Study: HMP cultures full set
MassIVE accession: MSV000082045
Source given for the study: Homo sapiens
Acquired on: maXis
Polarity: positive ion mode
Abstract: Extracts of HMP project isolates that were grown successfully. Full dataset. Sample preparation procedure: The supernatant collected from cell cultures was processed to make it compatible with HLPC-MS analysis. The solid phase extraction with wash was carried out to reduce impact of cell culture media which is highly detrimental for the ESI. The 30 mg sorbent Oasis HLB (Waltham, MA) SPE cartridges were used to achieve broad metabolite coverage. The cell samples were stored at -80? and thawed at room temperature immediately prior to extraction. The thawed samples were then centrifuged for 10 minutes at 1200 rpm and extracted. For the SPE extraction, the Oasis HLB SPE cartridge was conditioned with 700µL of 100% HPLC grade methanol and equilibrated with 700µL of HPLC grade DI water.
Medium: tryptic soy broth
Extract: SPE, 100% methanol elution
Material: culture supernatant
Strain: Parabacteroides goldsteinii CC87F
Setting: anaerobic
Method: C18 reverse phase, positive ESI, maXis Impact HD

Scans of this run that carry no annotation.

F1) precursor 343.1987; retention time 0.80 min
229.1555 (999), 309.1452 (876), 267.1349 (578), 343.1954 (563), 239.1411 (519), 326.1734 (502), 212.1054 (269), 125.0714 (247), 86.0971 (240), 184.1103 (200), 325.1884 (186), 308.1591 (127), 310.1523 (123), 230.1600 (109), 87.0557 (104), 327.1745 (96), 195.0776 (91), 284.1557 (90), 150.0543 (82), 240.1418 (78), 268.1385 (69), 153.0677 (62), 130.0663 (59), 263.1379 (54), 341.2221 (50), 81.0332 (45), 167.0836 (44), 178.0526 (41)

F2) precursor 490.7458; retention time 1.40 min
360.6884 (999), 361.1893 (363), 116.0704 (118), 110.0722 (89), 229.1558 (79), 245.1304 (77), 341.1817 (76), 129.1022 (73), 361.6928 (71), 244.1294 (60), 488.2533 (57), 263.0688 (41), 84.0823 (37), 120.0812 (28), 217.1350 (28), 176.1186 (25), 182.0439 (23), 303.1562 (21), 86.0965 (20), 147.0770 (20)

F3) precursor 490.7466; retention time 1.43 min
360.6884 (999), 361.1898 (430), 116.0711 (106), 361.6923 (84), 245.1300 (81), 244.1304 (74), 488.2495 (73), 110.0717 (73), 341.1833 (63), 229.1554 (56), 217.1333 (55), 129.1033 (47), 84.0815 (28), 261.1247 (28), 120.0822 (26), 303.1576 (24), 176.1210 (20)

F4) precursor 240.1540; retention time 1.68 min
86.0954 (999), 110.0720 (479), 229.1558 (231), 166.0578 (208), 194.1362 (139), 190.1386 (120), 84.0808 (116), 234.1228 (105), 116.0684 (97), 178.1299 (92), 235.1163 (88), 225.1251 (85), 138.0683 (76), 224.1640 (70), 217.1460 (59), 223.1518 (53), 197.1314 (51), 130.0563 (50), 183.1601 (45), 193.0373 (44), 198.0866 (44), 230.1662 (44), 95.0585 (42), 111.0663 (41), 120.0829 (41), 184.1589 (41), 225.1015 (40), 111.0542 (32)

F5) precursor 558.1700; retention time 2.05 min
120.0811 (999), 558.1755 (794), 540.1581 (507), 221.1302 (338), 411.1007 (330), 530.1736 (330), 290.0803 (300), 522.1501 (240), 269.0961 (233), 129.1038 (217), 393.0917 (204), 240.0972 (201), 122.0280 (181), 195.0250 (171), 258.1089 (169), 457.1828 (152), 555.3125 (152), 541.1676 (151), 272.0687 (118), 513.1500 (116), 341.0989 (115), 531.1849 (113), 412.1043 (110), 370.1411 (107), 249.1234 (106), 413.0883 (102), 212.1054 (102), 214.0830 (101)

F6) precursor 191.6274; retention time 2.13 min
86.0973 (999), 110.0722 (924), 87.1002 (119), 138.0653 (98), 111.0740 (79), 83.0618 (79), 166.0622 (76), 156.0777 (61), 126.0793 (50), 178.1364 (45), 93.0467 (28), 121.0413 (23)

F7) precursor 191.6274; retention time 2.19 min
86.0968 (999), 110.0723 (991), 166.0630 (126), 87.0995 (123), 178.1369 (97), 138.0679 (90), 156.0776 (87), 83.0629 (85), 93.0439 (83), 111.0722 (76), 95.0571 (33), 155.0885 (27), 126.0825 (27), 82.0546 (25), 83.0438 (25), 134.0708 (23), 173.0619 (23), 135.0465 (22), 167.0768 (21)

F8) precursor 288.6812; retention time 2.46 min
110.0722 (999), 116.0716 (691), 251.1520 (413), 223.1572 (385), 178.1356 (258), 86.0975 (237), 111.0748 (61), 252.1551 (58), 224.1611 (53), 83.0616 (43), 117.0747 (36), 138.0668 (32), 95.0610 (32), 179.1386 (30), 161.1108 (29), 211.1453 (29), 183.1514 (28), 206.1306 (27), 93.0440 (23)

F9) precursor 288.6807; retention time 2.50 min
110.0722 (999), 116.0714 (690), 251.1528 (418), 223.1575 (400), 86.0977 (257), 178.1350 (176), 252.1555 (68), 111.0740 (68), 183.1503 (56), 224.1603 (51), 138.0683 (47), 128.1087 (39), 206.1311 (39), 117.0748 (33), 83.0608 (32), 161.1079 (29), 211.1435 (26), 179.1417 (24), 207.1215 (23), 181.1120 (22), 95.0600 (21), 219.1115 (21)

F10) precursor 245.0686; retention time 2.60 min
245.0685 (999), 120.0516 (578), 154.0361 (279), 98.0364 (127), 217.0793 (75), 121.0555 (44), 153.0300 (36), 172.0720 (25), 155.0389 (24), 131.0158 (17), 125.0435 (15), 106.0416 (14), 148.0424 (13), 112.0011 (13), 86.0776 (12)

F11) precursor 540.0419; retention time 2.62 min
215.0336 (999), 200.0414 (595), 326.0475 (448), 86.0542 (299), 229.0418 (176), 155.0416 (168), 183.0589 (168), 228.0232 (168), 216.0368 (152), 211.0413 (151), 120.0223 (105), 125.9929 (99), 308.0448 (97), 195.0162 (91), 141.0330 (86), 327.0494 (84), 537.0405 (83), 201.0455 (79), 427.0453 (72), 201.0244 (67), 312.0381 (65), 183.0223 (65), 391.0417 (62), 316.0306 (58), 409.0394 (57), 166.9987 (54), 167.0381 (52), 169.0510 (52)

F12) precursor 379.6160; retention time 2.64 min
118.0579 (999), 217.0816 (913), 245.0697 (856), 344.0987 (767), 143.0832 (688), 227.0480 (609), 268.1013 (537), 102.0303 (532), 171.0721 (483), 120.0517 (471), 229.0632 (382), 199.0599 (290), 84.0241 (278), 326.0908 (227), 169.0572 (199), 183.0689 (155), 141.0688 (136), 316.0900 (119), 345.1033 (116), 218.0844 (113), 247.0726 (103), 246.0719 (101), 194.0769 (90), 374.0794 (88), 269.1044 (79), 169.0930 (77), 219.0957 (75), 228.0504 (75)

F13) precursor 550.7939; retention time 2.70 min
230.1149 (999), 136.0765 (226), 365.2198 (186), 235.1455 (161), 155.0826 (159), 337.2257 (130), 217.1348 (127), 231.1183 (118), 263.1406 (95), 213.0882 (88), 183.1508 (80), 245.1308 (79), 326.2098 (57), 127.0879 (50), 360.1927 (49), 133.0618 (45), 366.2227 (40), 120.0813 (37), 399.2051 (37), 252.1363 (36), 236.1494 (29), 240.1716 (27), 229.1555 (26), 116.0722 (26), 137.0781 (24), 338.2285 (23), 218.1373 (20), 86.0979 (20)

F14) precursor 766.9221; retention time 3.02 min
344.1826 (999), 508.2761 (936), 607.3450 (630), 583.3242 (602), 169.1351 (419), 409.2101 (401), 227.1033 (317), 310.1414 (317), 217.1350 (251), 509.2805 (239), 245.1271 (229), 120.0814 (224), 381.2139 (217), 342.1852 (211), 197.1299 (204), 584.3265 (202), 480.2793 (189), 608.3486 (185), 455.2650 (178), 345.1877 (175), 292.1320 (171), 199.1113 (127), 86.0958 (112), 229.1552 (110), 229.1189 (106), 195.1138 (96), 395.2683 (88), 183.1110 (87)

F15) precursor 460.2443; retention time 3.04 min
229.1561 (999), 204.1040 (820), 460.2448 (275), 232.0984 (229), 162.0927 (196), 230.1586 (154), 119.0721 (108), 205.1088 (70), 329.1486 (67), 86.0977 (65), 132.0814 (64), 144.0830 (45), 186.0857 (43), 131.0491 (42), 134.0948 (42), 233.1073 (41), 116.0690 (38), 158.0981 (37), 141.0688 (32), 231.1653 (32), 205.0796 (30), 245.1150 (30), 120.0764 (29), 176.0815 (29), 163.0952 (28), 458.2032 (28), 130.0614 (27), 159.0941 (26)

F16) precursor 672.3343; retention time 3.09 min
326.2090 (999), 211.1452 (710), 319.1416 (614), 252.0639 (417), 444.1913 (417), 183.1494 (354), 234.0544 (262), 347.1316 (252), 473.2786 (225), 229.1540 (160), 116.0725 (156), 146.0336 (141), 327.2156 (127), 557.2752 (105), 320.1471 (104), 212.1483 (95), 120.0823 (93), 231.1255 (88), 86.0965 (86), 474.2801 (83), 672.3299 (82), 446.1938 (78), 213.1221 (73), 445.1870 (70), 245.1250 (62), 342.1778 (62), 360.1954 (62), 344.1779 (61)

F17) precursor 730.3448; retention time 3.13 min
343.1656 (999), 180.1030 (517), 315.1699 (468), 615.2842 (377), 468.2117 (268), 730.3389 (206), 209.1295 (159), 244.0959 (148), 371.1617 (145), 344.1698 (141), 616.2864 (128), 287.1797 (96), 188.1089 (81), 182.1165 (80), 217.1349 (78), 316.1742 (73), 469.2126 (71), 229.1583 (67), 216.0994 (59), 227.1008 (56), 208.1233 (52), 86.0953 (48), 165.0620 (45), 244.1275 (42), 372.1641 (42), 360.1823 (40), 116.0695 (40), 245.1171 (39)

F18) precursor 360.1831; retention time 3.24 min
360.1855 (999), 300.1580 (759), 270.1465 (568), 182.0974 (449), 156.0814 (341), 155.0729 (323), 168.0823 (260), 258.1550 (230), 296.1724 (212), 314.1586 (203), 116.0728 (200), 315.1821 (185), 214.0902 (180), 194.0960 (174), 254.1510 (159), 185.0885 (155), 305.1570 (155), 324.1587 (153), 104.0509 (150), 259.1531 (147), 282.1486 (141), 183.0703 (132), 211.0900 (132), 283.1516 (132), 180.0771 (129), 128.0629 (126), 342.1638 (117), 157.0662 (114)

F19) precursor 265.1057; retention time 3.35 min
265.1060 (999), 225.0510 (161), 120.0814 (120), 82.9789 (92), 166.0839 (89), 152.0667 (86), 108.0410 (83), 261.0771 (83), 204.1376 (81), 219.0951 (81), 247.1787 (78), 151.1025 (70), 136.1129 (67), 150.1169 (67), 188.0652 (67), 121.0738 (64), 149.0536 (64), 181.0883 (64), 223.0658 (58), 181.0567 (56), 226.0402 (56), 187.0471 (45)

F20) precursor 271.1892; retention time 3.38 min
271.1886 (999), 255.1614 (287), 195.1363 (173), 88.0768 (142), 196.1348 (134), 167.1413 (88), 213.0676 (61), 91.0550 (55), 135.0559 (55), 155.0182 (53), 257.1652 (53), 143.0292 (51), 256.2622 (49), 86.0701 (45), 149.0688 (45), 203.9668 (45), 259.0055 (45), 122.1077 (43), 177.0107 (37), 203.7847 (37), 245.1389 (37), 196.0917 (33), 203.0247 (31), 254.9884 (31), 176.9803 (29), 193.1596 (29), 204.0775 (29), 240.2349 (28)

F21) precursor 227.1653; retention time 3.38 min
153.0925 (999), 197.1559 (422), 86.0958 (334), 227.1654 (293), 109.1000 (238), 130.0470 (171), 185.1230 (138), 125.0756 (125), 221.1050 (125), 123.0817 (121), 137.0582 (121), 175.1515 (121), 95.0142 (117), 185.1022 (109), 208.0283 (109), 219.0221 (109), 179.1487 (100), 181.0920 (96), 203.1169 (96), 211.1302 (96), 94.0734 (92), 149.1299 (92), 198.1495 (92), 141.0624 (88), 182.1462 (88), 99.0856 (84), 126.0377 (84), 161.1349 (84)

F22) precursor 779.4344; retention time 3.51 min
279.1698 (999), 180.1024 (719), 251.1776 (620), 779.4287 (384), 404.2203 (365), 307.1659 (351), 223.1812 (253), 280.1717 (194), 181.1053 (180), 182.1176 (163), 182.1557 (152), 308.1607 (152), 152.1086 (125), 473.2664 (121), 761.4453 (81), 116.0696 (76), 386.6682 (76), 341.1867 (73), 702.9569 (71), 195.1575 (66), 252.1753 (66), 404.1857 (64), 566.0395 (64), 600.7861 (64), 86.1006 (62), 181.1304 (62), 441.3692 (62), 376.2239 (61)

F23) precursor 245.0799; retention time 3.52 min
245.0769 (999), 120.0810 (408), 154.0754 (151), 98.0618 (126), 217.1357 (86), 226.1553 (75), 243.0852 (73), 161.0663 (68), 212.0916 (63), 214.0564 (63), 226.0771 (63), 170.0919 (60), 124.0875 (58), 125.0195 (58), 147.0464 (58), 155.0756 (55), 180.9525 (55), 180.9850 (55), 205.0969 (55), 215.0946 (55), 86.1024 (53), 226.1879 (50), 104.0441 (45), 167.1390 (43), 179.8476 (40), 228.1160 (40), 87.0948 (33), 201.0639 (33)

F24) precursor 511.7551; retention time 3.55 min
500.2455 (999), 500.7513 (711), 491.2462 (207), 501.2494 (192), 491.7501 (151), 280.0649 (135), 279.0380 (122), 502.2440 (112), 481.0889 (105), 501.7470 (104), 237.0285 (101), 423.3645 (88), 219.0174 (84), 492.2643 (79), 170.9965 (73), 135.1199 (68), 119.0887 (65), 161.1407 (60), 133.1051 (58), 201.0091 (57), 293.0260 (53), 261.0364 (46), 124.9878 (44), 463.2948 (43), 134.1083 (41), 143.0036 (41), 195.1084 (41), 365.0732 (40)

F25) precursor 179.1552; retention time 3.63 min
179.1528 (999), 120.0767 (201), 123.0924 (201), 79.0560 (159), 154.0586 (159), 121.0681 (151), 151.1218 (135), 164.0814 (116), 136.9294 (97), 138.0636 (97), 166.0734 (97), 151.0844 (66)

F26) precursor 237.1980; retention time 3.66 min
237.1968 (999), 195.1479 (281), 194.1429 (262), 181.1261 (125), 109.1070 (106), 191.1185 (97), 99.0649 (94), 192.0859 (94), 138.0842 (91), 199.0155 (91), 228.0157 (91), 232.0892 (87), 139.0887 (84), 215.0784 (84), 137.0703 (72), 137.0453 (66), 215.1107 (62), 196.1497 (59), 98.9738 (53), 219.0232 (53), 232.9697 (50)

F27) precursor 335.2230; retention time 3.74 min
335.2190 (999), 166.0948 (224), 137.0883 (171), 331.1168 (166), 225.0424 (138), 219.0771 (133), 227.0448 (124), 266.1016 (124), 333.2302 (124), 233.0238 (114), 101.9446 (109), 105.0308 (109), 211.1465 (109), 333.2034 (109), 178.9977 (105), 110.0734 (95), 212.0969 (95), 216.9799 (95), 171.0777 (90), 296.1444 (90), 158.9975 (81), 170.0129 (76), 249.1440 (76), 228.9882 (71), 169.0524 (67), 287.1167 (62), 125.0729 (57), 150.9942 (57)

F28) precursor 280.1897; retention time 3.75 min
280.1864 (999), 251.1211 (192), 202.0741 (122), 273.0233 (88), 123.0869 (84), 170.1438 (81), 193.1038 (78), 177.0295 (71), 83.0194 (64), 216.0155 (64), 125.0898 (54), 233.1082 (51)

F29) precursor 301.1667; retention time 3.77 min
113.0616 (999), 136.0751 (126), 104.0546 (103), 225.0068 (94), 135.0798 (89), 253.0796 (89), 265.0376 (86), 255.0626 (80), 130.0652 (77), 98.9761 (74), 129.1073 (74), 198.9485 (74), 245.0576 (74), 233.0123 (72), 128.9834 (69), 261.0364 (69), 156.0313 (66), 149.9428 (60), 125.0960 (57), 211.9223 (57), 179.0649 (54), 272.9987 (54), 159.1154 (52), 246.1292 (52)

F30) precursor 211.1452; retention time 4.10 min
211.1467 (999), 98.9779 (97), 98.0585 (95), 154.0691 (92), 183.1440 (86), 140.1426 (72), 155.1589 (71), 84.9619 (65), 168.1601 (61), 97.9827 (59), 74.9261 (55), 169.0060 (55), 127.0878 (48), 114.0735 (44), 168.9151 (44), 126.0425 (42), 152.9473 (40), 86.0986 (38), 114.0896 (34), 86.9559 (32), 99.9875 (32), 138.1273 (31), 165.1050 (31)

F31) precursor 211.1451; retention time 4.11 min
211.1490 (999), 86.0953 (206), 98.0577 (200), 129.9819 (91), 153.0674 (89), 183.1495 (79), 185.1603 (79), 151.0026 (72), 130.0526 (66), 151.0624 (64), 154.0729 (62), 165.0862 (55), 100.0636 (53), 138.1016 (45), 114.0930 (40), 166.0911 (40), 209.0998 (40), 116.9730 (32)

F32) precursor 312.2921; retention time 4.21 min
312.2939 (999), 294.2775 (234), 223.0576 (126), 115.0772 (108), 169.0813 (105), 278.1474 (102), 207.0268 (99), 98.1129 (89), 178.1014 (89), 288.1033 (83), 186.9816 (80), 229.1586 (77), 218.2200 (74), 267.0627 (74), 281.2365 (74), 197.0763 (71), 121.1037 (62), 130.1222 (62), 149.0054 (62), 295.2739 (62), 195.1729 (59), 282.2785 (59), 255.1173 (55), 284.0862 (55), 245.0482 (52), 246.0776 (52), 271.0963 (52), 294.1016 (52)

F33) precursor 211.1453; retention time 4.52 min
211.1465 (999), 98.0621 (195), 138.1274 (182), 154.0747 (171), 86.0975 (101), 98.0997 (69), 156.1458 (69), 128.0736 (60), 131.0022 (45), 185.1641 (45), 115.0886 (43), 195.1318 (43), 84.9558 (36), 187.0033 (36), 97.9485 (34), 114.0940 (30), 166.1085 (30)

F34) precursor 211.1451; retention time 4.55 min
211.1466 (999), 86.0967 (84), 154.0753 (80), 138.1231 (66), 171.1142 (66), 188.9969 (59), 115.0110 (50), 131.9245 (50), 98.0618 (41), 169.0760 (41), 164.1380 (39), 183.1527 (32), 203.0122 (28)

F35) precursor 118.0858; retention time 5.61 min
118.0881 (999), 78.9857 (107), 94.9473 (90), 88.0050 (83), 76.0307 (70)

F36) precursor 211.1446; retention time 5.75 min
211.1464 (999), 98.0601 (137), 86.0938 (92), 154.0759 (57), 83.0880 (55), 127.0598 (42), 123.0363 (38), 167.0782 (37), 181.9942 (36), 193.2019 (36), 162.8625 (34), 185.1354 (33), 114.0803 (30), 139.1309 (30), 113.0972 (29), 168.1534 (25), 153.0704 (24), 143.9986 (21)

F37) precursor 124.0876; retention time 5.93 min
124.0882 (999), 84.9609 (53)

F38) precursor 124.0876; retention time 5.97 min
124.0873 (999), 91.4788 (54)

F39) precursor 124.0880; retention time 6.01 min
124.0890 (999), 123.1024 (218)

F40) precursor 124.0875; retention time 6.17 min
124.0896 (999), 84.9662 (100)

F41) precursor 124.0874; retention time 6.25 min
124.0872 (999), 83.0644 (45)

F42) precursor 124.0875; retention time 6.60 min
124.0875 (999), 106.0714 (33)

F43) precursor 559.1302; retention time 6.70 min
559.1328 (999), 358.0700 (55), 195.1095 (47), 227.1146 (47), 372.1036 (47), 185.0466 (39), 267.0031 (38), 173.0835 (35), 315.1924 (33), 191.0015 (32), 181.9839 (31), 207.0511 (31), 301.0574 (31), 308.0340 (31), 328.0903 (31), 181.0840 (30), 242.9636 (30), 249.1001 (30), 226.0430 (29), 495.8623 (29), 532.2903 (29), 245.1296 (28), 475.0297 (28), 179.0038 (27), 225.0401 (27), 243.9917 (27), 101.0595 (26), 158.0502 (26)

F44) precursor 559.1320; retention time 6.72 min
559.1315 (999), 514.2524 (121), 237.0181 (114), 297.0822 (114), 203.0876 (100), 515.1693 (96), 101.0723 (93), 360.7477 (93), 361.1940 (93), 209.0158 (90), 225.0665 (90), 373.1045 (90), 250.9665 (86), 262.8989 (83), 301.2145 (83), 180.0687 (79), 169.1004 (76), 225.0537 (72), 228.0271 (72), 355.0657 (72), 543.1070 (72), 278.9425 (69), 374.0976 (69), 443.9199 (69), 485.2696 (69), 263.1377 (65), 285.0084 (65), 286.0079 (65)

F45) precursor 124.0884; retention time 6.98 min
124.0879 (999), 109.0337 (79), 115.9649 (62), 79.0547 (37)

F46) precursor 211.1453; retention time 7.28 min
211.1464 (999), 86.0973 (184), 154.0723 (83), 138.1243 (56), 193.1172 (54), 150.0801 (42), 183.2023 (32), 182.2272 (30), 182.8676 (29)

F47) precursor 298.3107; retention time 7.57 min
298.3144 (999), 233.9026 (143), 205.2040 (91), 163.0741 (86), 133.9760 (81), 251.9150 (81), 107.9690 (73), 109.0952 (73), 215.8919 (73), 211.1476 (63), 218.9085 (57), 296.2944 (57), 182.0811 (50), 218.8728 (50), 258.1736 (44), 257.1567 (42), 237.8922 (37), 254.7937 (37)

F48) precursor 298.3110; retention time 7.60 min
239.1329 (999), 125.1336 (755), 282.1605 (711), 219.1322 (688), 251.1265 (688), 255.1951 (622), 157.0905 (577), 256.1268 (533), 258.8341 (533), 177.1465 (444), 160.9726 (400), 230.8611 (400), 296.2903 (400), 257.1078 (355), 258.9031 (333), 260.8637 (333), 158.9499 (311), 165.1262 (289), 282.2793 (266)

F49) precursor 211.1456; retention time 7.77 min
211.1464 (999), 183.1525 (209), 86.0971 (172), 98.0591 (148), 96.0439 (96), 171.0946 (89), 165.1410 (76), 164.0953 (62), 169.0836 (45)

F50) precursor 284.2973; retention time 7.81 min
284.2982 (999), 238.8808 (158), 230.8723 (137), 124.0439 (123), 194.8719 (119), 138.0551 (112), 279.9124 (105), 244.8755 (95), 184.8868 (88), 109.0944 (84), 261.8939 (74), 236.9228 (70), 261.9161 (53), 249.2255 (49), 211.8794 (39), 243.8862 (39)

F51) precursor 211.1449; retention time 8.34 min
211.1465 (999), 86.0977 (243), 114.0919 (104), 154.1326 (101), 111.1405 (99), 183.1471 (99), 98.0597 (94), 154.0698 (94), 141.1064 (91), 155.1603 (70), 110.0810 (63), 152.0530 (63), 168.1581 (55), 110.0629 (53), 111.0366 (48), 184.1561 (46), 135.0881 (41), 129.0912 (39)
